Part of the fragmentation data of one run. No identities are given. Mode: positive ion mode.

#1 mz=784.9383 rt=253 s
m/z intensità
337.2515 166
462.2659 903
463.2721 263
480.2785 383
481.2802 124
498.2871 220
502.2597 109
520.2709 246
538.2797 1000
539.2850 335

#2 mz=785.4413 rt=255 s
m/z intensità
337.2510 146
462.2661 972
463.2708 331
464.2732 103
480.2778 394
481.2755 114
498.2855 237
520.2699 214
538.2793 1000
539.2827 306

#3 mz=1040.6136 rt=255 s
m/z intensità
462.2675 809
480.2766 828
481.2775 233
498.2897 917
499.2911 259
516.2989 598
538.2814 1000
539.2838 288
1031.5991 747
1032.5975 417

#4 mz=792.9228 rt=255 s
m/z intensità
337.2521 192
462.2661 1000
463.2702 319
464.2704 108
480.2780 334
498.2907 242
516.2997 128
520.2728 113
538.2791 464
539.2861 155

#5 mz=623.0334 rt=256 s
m/z intensità
393.9708 224
413.9771 133
415.9688 151
455.9861 193
475.9931 214
477.9891 390
540.0065 1000
541.0099 135
558.0175 342
623.0320 942

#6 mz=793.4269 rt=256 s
m/z intensità
337.2477 148
462.2658 1000
463.2674 351
480.2777 395
481.2761 132
498.2919 274
516.3008 115
520.2737 145
538.2792 460
539.2850 122

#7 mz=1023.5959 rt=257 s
m/z intensità
462.2659 913
463.2685 237
480.2785 767
481.2770 274
498.2862 1000
499.2903 276
500.2900 115
516.2990 588
517.3031 156
1013.5873 134

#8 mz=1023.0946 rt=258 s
m/z intensità
462.2669 890
463.2702 264
480.2774 979
481.2791 269
482.2795 108
498.2876 1000
499.2889 286
516.2973 617
517.3010 218
1013.5834 174

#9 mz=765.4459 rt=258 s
m/z intensità
337.2494 165
338.2539 65
462.2652 1000
463.2696 349
464.2648 108
480.2772 446
481.2850 141
498.2891 262
499.2918 89
516.2999 102

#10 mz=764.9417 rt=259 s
m/z intensità
337.2504 196
462.2650 1000
463.2705 303
464.2612 102
480.2764 363
481.2805 125
482.2773 58
498.2871 276
499.2906 69
516.2986 80

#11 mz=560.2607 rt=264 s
m/z intensità
184.0772 98
201.1265 53
227.1388 51
337.2617 74
338.2593 64
464.2404 67
540.2559 53
558.2254 68
558.2482 72
560.2639 1000

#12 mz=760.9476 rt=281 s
m/z intensità
184.0726 355
464.2822 1000
465.2872 278
466.2809 78
482.2958 142
486.2618 203
504.2773 259
505.2797 90
522.2846 567
523.2878 153

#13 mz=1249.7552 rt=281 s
m/z intensità
464.2801 1000
465.2857 253
482.2922 817
483.2956 207
484.2943 98
500.3053 381
501.3125 87
999.6025 461
1000.6088 314
1001.6125 152

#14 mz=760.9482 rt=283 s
m/z intensità
184.0748 668
462.2653 97
464.2822 1000
465.2838 278
466.2848 122
482.2861 144
486.2688 209
504.2744 269
522.2798 506
523.2918 185

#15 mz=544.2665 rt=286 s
m/z intensità
104.1051 30
111.0502 22
184.0776 51
297.1810 22
490.3011 65
521.2123 34
526.2676 29
542.2053 28
542.2363 32
544.2698 1000

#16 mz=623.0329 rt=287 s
m/z intensità
331.9529 136
393.9706 220
413.9727 151
415.9727 139
455.9838 185
475.9955 220
477.9886 413
540.0056 903
558.0157 272
623.0332 1000

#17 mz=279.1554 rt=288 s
m/z intensità
117.0691 95
119.0903 59
149.0214 60
175.1470 58
193.1200 544
194.1228 135
219.0565 71
219.0927 111
272.9732 74
279.1575 1000

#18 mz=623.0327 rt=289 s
m/z intensità
331.9527 137
393.9693 256
413.9777 147
415.9727 120
455.9877 198
475.9970 200
477.9890 404
540.0050 1000
558.0158 331
623.0345 895

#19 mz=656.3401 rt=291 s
m/z intensità
140.0662 264
152.0688 165
188.0902 952
294.0685 224
335.2539 1000
336.2561 314
536.2816 339
537.2758 205
544.2564 166
554.2907 280

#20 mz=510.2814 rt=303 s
m/z intensità
98.9807 50
104.1082 189
124.9987 67
131.0854 67
184.0348 109
184.0708 1000
198.1487 62
203.1429 49
229.1372 68
335.2543 114

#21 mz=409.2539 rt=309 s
m/z intensità
110.0090 63
112.1071 52
130.0717 47
147.0779 53
170.0857 58
177.0879 59
184.0750 151
186.1394 68
245.1436 48
409.2526 1000

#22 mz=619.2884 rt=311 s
m/z intensità
331.9518 119
359.2594 112
393.9709 248
413.9757 154
455.9882 157
475.9927 165
477.9883 325
540.0063 1000
541.0010 103
558.0178 346

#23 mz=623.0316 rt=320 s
m/z intensità
393.9701 151
413.9769 139
415.9721 132
455.9884 206
475.9938 236
477.9878 396
540.0055 856
541.0057 148
558.0135 293
623.0330 1000

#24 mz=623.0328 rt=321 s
m/z intensità
331.9556 143
393.9695 258
413.9780 143
415.9727 138
455.9879 197
475.9943 230
477.9896 328
540.0060 1000
558.0181 355
623.0309 838

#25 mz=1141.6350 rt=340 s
m/z intensità
184.0733 512
337.2739 377
556.3020 828
580.3031 1000
581.3076 376
604.3250 371
628.3260 325
640.3430 880
646.3347 392
664.3455 780

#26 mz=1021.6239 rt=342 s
m/z intensità
184.0724 1000
185.0763 62
337.2715 123
361.2698 52
478.2903 125
520.3370 148
521.3407 46
542.3170 48
544.3362 349
545.3402 101

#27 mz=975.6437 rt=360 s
m/z intensità
104.1068 92
184.0732 318
339.2884 40
478.3272 59
480.3065 29
496.3382 1000
497.3416 249
498.3450 45
502.2894 34

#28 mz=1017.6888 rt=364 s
m/z intensità
104.1066 256
184.0738 695
339.2865 59
478.3333 56
496.3378 1000
497.3391 227
522.3530 988
523.3575 244
544.3365 78
1017.6888 102

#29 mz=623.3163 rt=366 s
m/z intensità
184.0735 1000
331.9543 108
363.2888 469
364.2896 124
393.9634 146
455.9846 185
475.9948 119
477.9911 344
540.0034 636
558.0157 272

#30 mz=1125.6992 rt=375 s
m/z intensità
341.3036 332
542.3193 115
560.3344 886
561.3384 293
590.3425 136
608.3547 312
626.3633 341
627.3708 141
644.3769 1000
645.3781 341

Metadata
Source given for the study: animalia
Acquired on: maXis
Preparation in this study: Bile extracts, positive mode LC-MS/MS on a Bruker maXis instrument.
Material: bile
Method: positive mode LC-MS/MS, maXis
Dataset: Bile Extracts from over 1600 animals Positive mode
